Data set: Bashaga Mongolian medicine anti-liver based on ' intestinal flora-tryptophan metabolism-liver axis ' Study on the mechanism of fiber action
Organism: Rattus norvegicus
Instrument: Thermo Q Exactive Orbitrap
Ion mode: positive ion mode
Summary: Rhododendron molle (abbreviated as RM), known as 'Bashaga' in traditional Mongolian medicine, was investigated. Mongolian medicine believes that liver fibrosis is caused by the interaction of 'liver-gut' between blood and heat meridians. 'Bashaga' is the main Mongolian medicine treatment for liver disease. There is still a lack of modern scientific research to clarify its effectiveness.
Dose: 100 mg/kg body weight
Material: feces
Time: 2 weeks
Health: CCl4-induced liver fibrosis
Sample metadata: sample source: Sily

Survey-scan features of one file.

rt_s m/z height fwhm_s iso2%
124 203.959 2.1e5 40 -
126 217.068 2.7e5 21 -
130 102.092 2.6e5 50 -
134 148.977 2.0e6 46 -
134 241.884 1.6e6 8 -
134 184.072 1.5e6 29 -
134 145.954 1.4e6 52 -
134 107.951 1.0e6 37 -
134 223.988 7.8e5 54 -
134 100.932 7.6e5 25 -
134 177.980 4.8e5 42 -
134 254.888 3.5e5 10 -
134 281.876 3.4e5 27 -
134 142.956 3.4e5 35 -
134 248.901 2.7e5 33 -
134 132.967 2.1e5 27 -
134 147.952 2.1e5 27 -
134 176.985 2.1e5 10 -
136 131.930 1.0e6 54 -
136 247.985 7.7e5 17 -
136 130.050 6.2e5 23 -
136 106.050 6.1e5 17 -
136 157.990 5.2e5 17 -
136 199.016 4.4e5 17 -
136 217.975 4.1e5 19 -
136 133.927 3.6e5 52 -
136 140.082 3.0e5 17 -
136 151.938 2.7e5 37 -
136 171.969 2.6e5 13 -
136 185.985 2.4e5 17 -
136 216.098 2.3e5 19 -
136 212.996 1.9e5 13 -
138 148.061 1.1e6 17 -
138 219.098 9.1e5 13 -
138 172.060 2.9e5 19 -
138 271.263 2.3e5 46 -
141 172.108 3.1e5 17 -
141 188.103 2.1e5 13 -
143 137.964 6.2e5 69 -
143 218.011 4.7e5 14 -
